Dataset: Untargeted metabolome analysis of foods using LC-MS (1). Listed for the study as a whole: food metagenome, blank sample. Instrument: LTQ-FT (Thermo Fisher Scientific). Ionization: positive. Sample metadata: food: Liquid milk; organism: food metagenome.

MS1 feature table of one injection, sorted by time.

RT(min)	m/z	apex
29.20	1125.856	2.6e3
29.36	328.151	2.9e4
29.36	707.226	3.1e3
29.42	748.643	3.3e3
29.57	559.559	4.4e4
29.57	559.308	4.2e4
29.57	447.648	1.5e4
29.57	560.061	1.4e4
29.57	447.848	1.3e4
29.57	745.745	1.1e4
29.57	448.049	8.1e3
29.57	723.189	3.1e3
29.67	454.191	5.8e3
29.67	843.093	5.1e3
29.67	317.112	3.7e3
29.77	747.090	4.1e3
29.77	967.415	3.8e3
29.77	516.971	2.7e3
29.84	555.056	1.5e4
29.84	554.806	1.1e4
29.84	1122.352	3.0e3
29.92	494.285	9.7e3
29.92	494.034	9.3e3
29.92	395.630	6.2e3
29.92	612.644	4.8e3
29.92	444.046	4.1e3
29.92	543.274	3.4e3
29.92	675.743	3.1e3
30.01	229.154	2.8e3
30.07	707.218	2.9e3
30.11	806.871	5.1e4
30.24	785.412	2.8e4
30.24	393.210	8.6e3
30.24	432.233	5.1e3
30.24	432.482	5.0e3
30.24	419.316	2.7e3
30.36	255.134	2.4e4
30.36	517.716	4.0e3
30.42	242.011	5.2e3
30.50	516.973	3.3e3
30.59	232.154	4.2e4
30.59	962.240	4.6e3
30.59	502.231	2.9e3
30.74	279.186	6.2e3
30.74	617.290	5.9e3
30.74	610.566	3.1e3
30.74	673.228	3.1e3
30.77	698.384	6.6e3
30.83	672.075	1.1e4
30.83	671.824	6.2e3
30.91	707.219	4.1e3
30.91	685.242	3.6e3
30.99	626.798	1.3e4
30.99	856.448	7.2e3
30.99	1122.002	3.0e3
31.03	497.726	9.7e3
31.17	557.621	2.2e4
31.17	617.107	1.6e4
31.25	613.833	6.4e3
31.33	498.788	2.2e4
31.33	399.031	2.0e4
31.33	498.537	1.9e4
31.33	399.232	1.3e4
31.33	962.420	1.2e4
31.33	242.011	1.1e4
31.33	727.824	7.1e3
31.33	962.070	5.5e3
31.33	722.069	5.2e3
31.33	963.085	4.2e3
31.33	229.154	3.8e3
31.33	728.577	3.3e3
31.33	224.185	2.7e3
31.41	372.178	8.2e3
31.41	959.667	4.3e3
31.49	601.333	2.3e4
31.49	460.376	2.9e3
31.66	703.836	2.6e4
31.66	704.587	1.4e4
31.76	704.087	4.0e4
31.76	641.543	2.4e4
31.76	769.709	1.1e4
31.76	734.359	9.9e3
31.76	654.271	7.4e3
31.76	734.688	5.8e3
31.76	846.064	2.7e3
31.85	517.716	5.2e3
31.85	560.320	3.4e3
31.93	279.186	5.8e4
31.93	991.427	1.3e4
32.02	690.056	2.8e4
32.02	689.806	2.0e4
32.02	784.698	2.0e4
32.02	618.327	2.0e4
32.02	537.573	8.7e3
32.02	661.960	4.6e3
32.02	967.401	4.2e3
32.10	413.141	4.6e4
32.10	727.021	1.5e4
32.10	700.569	9.0e3
32.10	805.852	5.8e3
32.18	882.110	2.0e4
32.18	881.945	2.0e4
32.18	674.496	1.5e4
32.18	700.819	9.2e3
32.18	698.386	5.8e3
32.18	680.308	4.5e3
32.18	1122.361	4.0e3
32.26	723.828	5.7e4
32.26	593.520	5.6e4
32.26	593.721	4.9e4
32.26	593.320	4.0e4
32.26	593.923	3.1e4
32.26	741.646	3.0e4
32.26	610.927	1.6e4
32.26	965.098	1.0e4
32.26	611.531	4.3e3
32.26	613.692	2.7e3
32.36	828.088	5.9e4
32.36	614.489	5.7e4
32.36	615.091	5.6e4
32.36	827.921	4.7e4
32.36	709.933	4.1e4
32.36	710.076	3.2e4
32.36	615.291	3.1e4
32.36	768.361	2.9e4
32.36	768.110	2.8e4
32.36	709.789	2.6e4
32.36	623.700	2.3e4
32.45	898.122	2.9e4
32.45	770.105	2.8e4
32.45	623.300	2.8e4
32.45	623.500	2.7e4
32.45	623.099	1.9e4
32.45	898.288	1.8e4
32.45	778.872	1.7e4
32.45	779.121	1.7e4
32.45	619.697	1.1e4
32.45	619.897	1.1e4
32.45	778.624	1.0e4
32.45	620.098	7.2e3
32.53	556.301	8.6e3
32.53	619.496	8.1e3
32.53	964.820	6.6e3
32.53	1120.611	5.0e3
32.53	620.298	4.5e3
32.53	696.323	3.7e3
32.53	1125.865	3.1e3
32.69	574.938	3.4e4
32.69	442.727	2.6e4
32.69	842.035	6.5e3
32.77	587.830	5.6e4
32.77	587.579	4.6e4
32.77	470.466	2.4e4
32.77	651.700	1.7e4
32.77	652.306	1.7e4
32.77	470.666	1.6e4
32.77	786.163	1.6e4
32.77	588.332	1.5e4
32.77	470.265	1.4e4
32.77	720.997	1.4e4
32.77	783.104	9.6e3
32.77	1127.620	4.7e3
32.87	199.987	2.1e4
32.87	227.983	1.7e4
32.87	671.307	1.4e4
32.87	675.746	4.5e3
32.96	607.789	2.3e4
32.96	1032.423	6.0e3
32.96	393.586	5.2e3
32.96	439.100	4.0e3
33.04	599.692	2.7e4
33.04	422.325	2.9e3
33.13	622.350	2.6e4
33.22	811.353	5.4e4
33.22	589.124	4.2e4
33.22	589.324	3.3e4
33.22	655.510	2.0e4
33.22	589.526	1.7e4
33.22	736.400	1.7e4
33.22	1031.909	1.1e4
33.22	735.903	1.1e4
33.22	687.951	1.1e4
33.22	1127.654	4.4e3
33.22	601.330	3.2e3
33.31	524.905	4.4e4
33.31	205.097	2.7e4
33.31	437.087	2.5e4
33.31	437.253	2.1e4
33.31	872.829	1.4e4
33.31	436.919	1.2e4
33.31	959.671	6.5e3
33.31	854.372	4.0e3
33.31	518.838	3.7e3
33.31	518.463	3.5e3
33.39	879.736	2.5e4
33.39	795.440	1.3e4
33.39	843.093	1.1e4
33.39	398.221	7.3e3
33.48	967.418	6.8e3
33.48	516.968	6.2e3
